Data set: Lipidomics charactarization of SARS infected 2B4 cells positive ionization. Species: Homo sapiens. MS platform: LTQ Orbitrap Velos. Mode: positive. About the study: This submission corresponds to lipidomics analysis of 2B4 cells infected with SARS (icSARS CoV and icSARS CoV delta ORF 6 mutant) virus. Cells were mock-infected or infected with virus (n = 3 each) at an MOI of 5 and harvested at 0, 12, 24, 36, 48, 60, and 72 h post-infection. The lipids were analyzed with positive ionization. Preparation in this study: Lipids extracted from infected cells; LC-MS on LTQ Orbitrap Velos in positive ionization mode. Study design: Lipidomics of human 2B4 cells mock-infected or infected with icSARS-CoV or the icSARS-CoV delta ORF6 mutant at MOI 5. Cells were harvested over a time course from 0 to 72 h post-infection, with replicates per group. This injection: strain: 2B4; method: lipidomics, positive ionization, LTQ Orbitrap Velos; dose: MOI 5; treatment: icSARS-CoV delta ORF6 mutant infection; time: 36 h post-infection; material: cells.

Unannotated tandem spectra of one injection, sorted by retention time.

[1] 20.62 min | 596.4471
m/z RA
237.0686 5.0
281.0905 20.1
337.1606 100.0
338.1159 4.4
414.2313 21.7
578.3201 8.2

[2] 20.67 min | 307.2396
m/z RA
145.0437 16.5
195.0802 13.6
201.0957 49.5
251.0540 100.0
289.1707 7.4

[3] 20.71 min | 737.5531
m/z RA
184.0397 12.8
263.2951 24.2
278.8171 12.7
453.2629 16.1
471.3492 13.9
552.5207 30.7
607.3922 15.8
639.5916 40.6
663.2532 10.4
677.3123 24.9
679.6386 12.0
680.4931 11.4
681.3754 34.1
691.4113 22.2
694.4930 12.7
701.3987 27.3
702.5656 12.2
709.4201 13.1
719.4335 100.0
720.5007 82.5
721.7689 10.9
728.4334 13.4

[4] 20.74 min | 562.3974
m/z RA
303.0867 63.2
322.1438 10.3
352.2676 8.9
353.2968 10.2
364.3399 17.5
380.1673 100.0
390.2433 62.0
401.2067 7.6
419.2939 8.5
443.3338 10.4
461.2438 25.3
475.1045 21.8
492.3821 7.4
502.3185 7.9
503.3995 14.0
506.3476 13.2
518.4639 15.3
525.5585 7.9
526.4960 12.9
527.3510 20.9
544.4073 92.3
545.4154 59.4

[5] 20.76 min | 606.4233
m/z RA
184.0838 49.5
247.2080 24.8
248.2711 8.3
249.1935 9.6
265.2053 100.0
266.1552 27.2
267.2156 48.2
268.2100 17.3
321.2449 20.3
322.1621 11.4
340.9001 8.8
364.2313 12.1
465.3896 22.1
501.4621 12.5
531.6212 14.8
532.5968 9.0
571.2361 13.1
577.1612 8.9
578.2701 8.8
588.3747 71.1
589.3689 49.4
598.1321 16.1

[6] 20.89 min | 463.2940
m/z RA
351.1343 4.7
389.1937 63.5
407.1935 100.0
445.2579 56.6

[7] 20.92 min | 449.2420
m/z RA
243.0763 4.7
285.1230 7.6
300.1464 8.5
301.1541 5.2
337.1175 24.7
393.1793 100.0
403.1741 5.9
413.2990 23.2
449.2371 55.8

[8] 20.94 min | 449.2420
m/z RA
375.2993 4.6
393.1740 100.0
394.1914 8.2
403.2274 14.1
413.3048 16.2
431.3185 17.6
432.2041 4.0

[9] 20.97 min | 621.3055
m/z RA
565.2738 100.0
566.2686 28.2

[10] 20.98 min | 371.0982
m/z RA
91.0567 14.6
266.9968 4.7
268.9754 6.5
285.0074 100.0
299.0587 6.3
315.1562 4.9
355.0667 36.9

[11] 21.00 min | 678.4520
m/z RA
177.0296 100.0
184.0175 12.1
291.1959 4.1
661.4540 22.1
678.4542 5.1

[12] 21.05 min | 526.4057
m/z RA
211.0642 78.6
212.1647 7.0
267.1177 34.9
268.1757 5.0
289.1788 7.2
341.2876 11.0
344.1795 55.0
345.1469 6.5
365.1879 5.7
383.2579 24.3
385.2616 55.1
421.2697 10.1
470.2328 20.9
471.2216 10.3
478.4142 12.4
479.4090 5.8
480.3416 7.8
482.3763 18.3
483.3246 10.0
496.3084 5.3
508.3009 100.0
509.3663 83.4

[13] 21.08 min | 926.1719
m/z RA
339.9750 8.1
552.1496 100.0
570.1400 11.0
909.1010 10.7

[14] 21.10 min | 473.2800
m/z RA
311.1299 28.3
323.1147 5.5
389.2287 100.0
399.2012 7.7
417.2146 24.6
455.2674 25.4

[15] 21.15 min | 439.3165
m/z RA
233.1085 65.7
234.0831 4.4
285.2464 4.5
327.1570 10.5
353.2371 16.9
355.2132 5.0
365.1847 63.6
383.2213 93.5
384.2360 10.9
393.3191 4.7
397.1994 6.1
401.2967 7.3
403.2190 10.4
411.2566 6.5
420.2888 5.6
421.2712 43.1
422.2672 6.8
439.3127 100.0

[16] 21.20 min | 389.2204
m/z RA
129.0233 23.9
137.0539 4.0
269.1664 5.4
270.2325 10.3
288.3321 5.1
298.2791 21.8
299.3514 7.3
314.3087 6.8
315.1903 47.0
316.3841 5.1
319.1133 4.0
331.3745 5.8
332.2652 65.5
333.1618 100.0
334.0860 6.3
343.1984 8.2
345.2748 5.1
353.2724 7.7
361.2823 8.5
370.2980 10.5
371.2344 51.9
372.2615 9.1

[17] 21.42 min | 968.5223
m/z RA
419.3279 9.8
475.3032 5.6
493.3829 4.2
573.3491 18.1
703.4561 100.0
759.4534 4.4
817.5441 15.8
853.6091 6.1
857.5160 46.8
883.5638 4.6
933.6309 6.9
950.5770 19.2
951.6042 49.9

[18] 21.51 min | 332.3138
m/z RA
122.0506 100.0
240.2406 5.7
270.2931 12.4
271.1938 5.5
276.1459 9.8
284.2534 79.5
288.3183 5.5
296.2811 5.7
314.2442 59.4
315.2308 10.8

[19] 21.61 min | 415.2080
m/z RA
119.0406 100.0
126.9779 7.3
133.0154 5.5
270.2614 4.7
277.0648 7.9
295.0927 28.1
397.2491 7.0

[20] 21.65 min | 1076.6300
m/z RA
265.0942 6.6
549.2977 11.7
550.3059 21.0
551.3976 12.1
833.4901 8.5
834.5010 50.6
835.5052 100.0
1059.1064 5.0
1059.7648 10.7

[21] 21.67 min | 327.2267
m/z RA
133.0482 9.2
135.0352 24.4
175.1057 9.1
215.1448 10.8
219.1631 7.0
243.0166 7.3
245.1623 10.0
250.9818 41.8
253.1746 10.8
257.2229 7.7
267.0902 14.4
271.1095 93.5
281.2247 19.2
283.2149 9.8
284.2564 6.7
285.1433 10.3
291.2059 8.9
298.2856 19.7
299.2283 45.9
308.2831 9.2
309.2369 100.0
310.2531 8.9

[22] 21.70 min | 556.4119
m/z RA
197.0272 5.1
270.2502 82.7
297.1412 100.0
374.2112 16.4
415.2719 11.7
500.3481 4.8
538.3588 12.0
539.3889 12.5

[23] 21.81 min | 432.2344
m/z RA
146.9793 48.2
171.1077 16.9
172.0801 13.5
270.1711 9.9
273.1649 100.0
279.2635 10.0
298.2862 7.1
315.2608 11.4
317.2484 7.0
320.9011 23.4
322.9997 18.6
344.1060 13.4
361.2480 22.2
362.1847 10.7
369.2505 17.9
376.1799 18.6
385.3743 17.9
386.3320 15.1
403.3278 9.4
413.2868 8.6
414.2188 47.4
415.1800 71.9

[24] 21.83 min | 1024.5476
m/z RA
289.1863 12.7
305.0986 4.8
475.2476 33.7
493.3461 11.1
573.3925 17.3
625.5530 6.3
741.3979 82.2
759.4219 94.0
760.1913 5.0
817.4539 10.0
857.4682 33.8
873.4874 17.7
891.5210 22.8
909.6238 6.3
987.9480 5.2
989.6108 100.0
1006.6849 5.9
1007.6393 10.8

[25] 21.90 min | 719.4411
m/z RA
478.1234 5.9
488.2243 19.8
516.2139 12.2
534.1660 20.5
544.2776 100.0
544.8999 4.1
590.1766 6.3
600.3456 19.7
656.4285 10.0

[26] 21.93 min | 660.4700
m/z RA
184.0719 100.0
251.1257 29.2
252.1290 26.8
253.1312 12.4
307.1876 20.7
308.1909 26.0
309.1938 14.5
351.2027 6.2
352.2059 8.1
364.2534 4.3
400.1793 8.4
401.1827 9.0
418.1894 5.2
419.1936 4.9
457.2435 4.7
513.3082 7.7

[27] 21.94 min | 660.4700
m/z RA
183.9852 12.0
474.1879 8.9
475.2282 11.7
512.2929 4.2
513.3084 9.0
529.3527 12.0
530.2985 51.4
531.2648 100.0
531.8834 4.6
537.1968 10.0
569.3389 6.8
586.5062 10.6
587.3472 32.4
614.4668 4.1
625.4660 9.8
630.2962 8.5
642.5174 10.7
643.4092 12.6
660.4782 11.1

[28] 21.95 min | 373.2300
m/z RA
221.1493 3.4
233.1516 4.3
287.0052 2.9
287.1620 49.8
291.2265 2.3
303.2268 2.7
317.1723 3.1
355.2241 23.0
373.2340 100.0

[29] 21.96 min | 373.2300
m/z RA
287.1295 41.7
303.1925 4.2
317.1731 9.6
355.2310 46.5
356.3642 8.3
357.0492 100.0

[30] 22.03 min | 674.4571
m/z RA
433.2109 5.2
489.2114 32.1
545.2579 100.0
601.2886 19.6
656.3542 9.1
657.4841 9.4

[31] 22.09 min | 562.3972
m/z RA
286.2633 7.6
303.1443 55.5
341.2785 57.6
373.1891 16.3
380.2375 24.2
390.1918 18.9
397.3589 7.5
426.3651 6.9
461.2494 9.1
475.2620 18.7
489.2625 7.4
499.3820 6.9
506.3604 11.2
516.4936 9.0
518.3710 9.3
526.3835 24.9
527.2962 19.7
534.5525 6.4
544.4027 100.0
545.3616 65.4
553.3520 15.5
554.1437 15.6

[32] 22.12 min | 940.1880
m/z RA
339.9682 8.0
566.1469 100.0
584.1540 12.3
923.1828 10.2

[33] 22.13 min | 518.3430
m/z RA
210.8084 15.3
235.9980 17.2
262.2514 100.0
264.2599 17.7
286.3138 15.4
304.1580 15.6
385.3804 17.6
426.1812 16.2
493.8800 14.4

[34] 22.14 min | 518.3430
m/z RA
262.2170 40.9
280.2605 6.1
371.2643 4.6
377.3337 6.6
389.0698 8.3
399.2972 7.3
445.1061 33.0
458.4417 5.5
459.3154 9.2
461.2441 11.6
462.2753 36.9
472.3665 16.2
474.3633 5.1
482.3672 5.7
483.3616 21.6
488.4699 11.9
499.4343 10.1
500.4598 100.0
501.3367 37.1
509.5279 7.4

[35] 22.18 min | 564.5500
m/z RA
151.0144 8.8
219.1724 24.1
270.2763 5.8
305.2079 5.4
309.2762 100.0

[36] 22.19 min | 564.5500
m/z RA
219.1149 4.9
282.2570 51.3
283.2495 52.3
305.2493 6.7
309.2537 15.2
421.1696 7.1
477.3622 4.2
508.4012 5.0
546.4056 15.3
547.4391 100.0

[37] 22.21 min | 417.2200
m/z RA
129.0402 22.6
297.0936 7.9
311.1092 7.8
347.1348 8.0
361.1272 100.0
361.7296 4.6
375.1819 5.7
389.2245 80.4
399.2364 22.8

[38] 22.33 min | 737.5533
m/z RA
184.0582 11.5
263.2625 39.9
397.0661 7.7
453.2040 7.0
471.2013 7.0
495.4263 11.1
552.6077 18.6
562.2770 12.9
596.7186 11.2
618.5505 9.6
639.5290 36.3
653.2636 9.2
672.8141 7.3
677.4453 10.7
681.4539 10.7
691.3937 6.9
701.5162 11.8
702.4929 18.0
707.3685 23.9
719.4585 100.0
720.4140 40.6
728.4322 8.3

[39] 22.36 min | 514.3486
m/z RA
227.1925 5.7
270.2212 33.6
271.2269 5.7
288.2157 9.6
385.1636 5.9
399.3564 13.7
400.3227 6.6
441.2514 100.0
443.3289 22.1
444.3495 10.4
458.2617 14.0
459.2425 6.1
468.3872 5.6
469.3095 9.0
479.2885 5.8
495.4727 6.6
496.4197 21.2
497.3182 52.5
505.6112 11.5

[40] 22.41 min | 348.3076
m/z RA
133.0479 14.0
151.0220 96.7
152.0318 41.1
184.0786 7.8
203.1298 7.3
222.1117 18.8
260.1629 20.8
277.2244 22.7
278.1309 63.0
279.1932 7.4
286.3189 35.4
291.0513 26.0
292.0927 39.1
293.0249 10.2
302.2342 6.8
306.3311 7.8
307.1617 7.2
312.1077 8.4
313.2206 9.9
320.3082 8.4
330.1812 100.0
331.2296 54.8

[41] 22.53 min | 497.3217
m/z RA
367.3264 6.2
381.1996 10.1
441.2041 100.0
442.1922 12.0
451.3001 9.2
461.1779 7.6
479.3407 40.7
480.3556 10.7

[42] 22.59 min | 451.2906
m/z RA
315.2277 11.1
345.2381 4.5
351.2029 24.1
381.2125 16.1
415.3143 100.0
451.2894 89.7

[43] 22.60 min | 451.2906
m/z RA
351.1976 11.5
381.2109 20.4
415.3128 100.0
433.3026 8.0

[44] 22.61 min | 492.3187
m/z RA
419.2795 5.4
435.1839 10.3
436.2220 58.2
454.3047 12.6
474.3446 24.4
475.2872 100.0

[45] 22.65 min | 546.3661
m/z RA
177.0187 9.9
249.0771 19.2
490.3181 4.5
511.4453 6.3
528.3953 16.8
529.3850 100.0

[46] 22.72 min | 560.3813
m/z RA
235.0917 4.9
243.2056 5.9
288.2514 4.7
304.2744 4.6
343.2150 27.9
347.1124 4.4
361.2299 5.4
417.2252 16.8
419.3068 7.6
446.4298 8.0
459.3030 7.5
487.3600 5.2
489.4885 5.4
490.4689 11.0
501.3488 5.2
504.3582 11.0
517.3803 7.1
524.3525 5.4
525.3496 13.6
542.3085 41.3
543.4260 100.0
551.3318 8.4

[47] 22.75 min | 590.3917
m/z RA
132.0590 35.9
177.0136 28.1
447.1928 5.1
555.3251 5.1
560.3599 4.1
572.3728 10.6
573.3724 100.0

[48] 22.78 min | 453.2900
m/z RA
283.1226 2.3
315.2267 6.6
316.2301 2.8
327.0763 2.7
345.2367 3.2
351.2024 4.0
352.2063 12.1
353.2001 24.6
369.1221 7.6
381.2129 2.2
382.2166 9.3
383.2105 17.0
397.3023 2.8
411.1684 2.9
415.3145 47.0
416.3175 23.4
417.3209 5.3
422.2833 1.9
423.2783 3.4
435.2794 2.3
453.2882 100.0

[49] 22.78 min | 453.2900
m/z RA
351.2097 5.0
352.1870 11.4
353.1861 28.9
381.2156 5.6
382.2077 22.7
383.2042 52.2
397.2227 20.8
411.1276 25.7
415.3114 100.0
416.3251 40.0
417.3137 13.7
423.2665 11.9
434.2993 13.1
435.2842 37.6
436.2680 5.8
453.2929 56.7

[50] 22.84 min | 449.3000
m/z RA
239.1490 4.0
245.1216 1.9
299.2693 1.9
337.1550 4.6
343.3381 1.8
351.2320 1.6
365.2214 2.7
379.2341 1.7
392.2780 1.7
393.2226 39.9
394.1975 2.8
407.3385 4.4
413.3273 4.2
419.2717 2.3
421.3066 9.8
431.3268 9.9
432.2913 6.3
449.3052 100.0

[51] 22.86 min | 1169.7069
m/z RA
518.5131 7.5
536.4702 25.3
554.8408 7.1
591.3768 4.1
698.6332 30.9
716.6585 14.5
857.4488 4.4
860.6046 11.1
1051.7532 4.7
1082.7584 14.5
1107.8883 5.0
1127.5624 5.1
1134.9370 5.2
1151.7360 100.0
1152.6858 16.1
1153.8530 8.5

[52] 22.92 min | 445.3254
m/z RA
345.2228 100.0
346.2412 4.1
389.2160 15.8
415.3099 12.4
427.3011 19.8
429.0981 9.2

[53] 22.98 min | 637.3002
m/z RA
581.2486 100.0
582.2389 11.5
629.0649 10.0

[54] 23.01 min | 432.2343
m/z RA
171.1262 44.1
172.1105 28.9
281.1043 7.9
317.2361 18.2
320.9169 26.5
322.9123 18.6
329.2969 9.2
330.3058 7.8
342.1045 12.8
343.0010 19.2
344.0036 50.8
358.2425 7.6
361.2669 18.9
372.3358 7.2
375.2713 11.8
376.2794 45.4
385.3628 12.3
386.3879 21.8
413.3864 12.3
414.3086 71.6
415.2412 100.0
416.1443 7.0

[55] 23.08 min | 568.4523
m/z RA
195.0631 21.4
281.1101 37.7
358.1959 100.0
550.4398 6.0

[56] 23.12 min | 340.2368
m/z RA
164.0686 8.0
177.0652 14.6
284.1535 100.0
325.1293 4.4

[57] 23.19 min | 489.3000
m/z RA
400.9886 29.6
401.9917 5.6
415.2698 16.3
416.2443 4.3
419.2244 6.1
433.2226 75.0
446.2747 5.6
451.2824 92.3
453.2840 100.0
471.3049 36.3
472.3608 9.9
489.3025 26.6

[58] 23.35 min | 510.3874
m/z RA
104.0702 56.1
184.0626 10.0
254.2804 17.8
255.1883 20.7
256.1915 6.2
267.1090 13.6
270.2225 15.9
288.3515 5.5
289.2797 5.8
433.3000 5.5
451.3230 9.5
454.2963 11.8
465.3451 11.2
466.3186 5.2
474.3842 6.0
475.2980 7.9
481.4269 10.8
482.4447 8.5
491.3829 6.0
492.3680 52.2
493.3675 58.4
510.3799 100.0

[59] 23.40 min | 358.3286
m/z RA
87.0935 3.6
266.1930 2.3
269.0745 1.8
270.1350 7.3
272.2751 13.7
284.2835 1.9
298.2906 43.2
301.1382 4.9
302.1736 31.8
340.3228 9.6
341.2787 1.8
358.3317 100.0

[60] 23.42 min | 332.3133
m/z RA
122.0459 100.0
274.3214 4.3
276.1507 10.2
277.2813 6.4
284.3028 81.1
286.2997 4.3
288.3269 5.7
290.1758 5.1
296.2806 13.2
297.2008 6.9
299.3249 4.5
300.2493 6.8
304.2345 4.6
313.3490 4.1
314.2693 88.8
315.1826 38.9
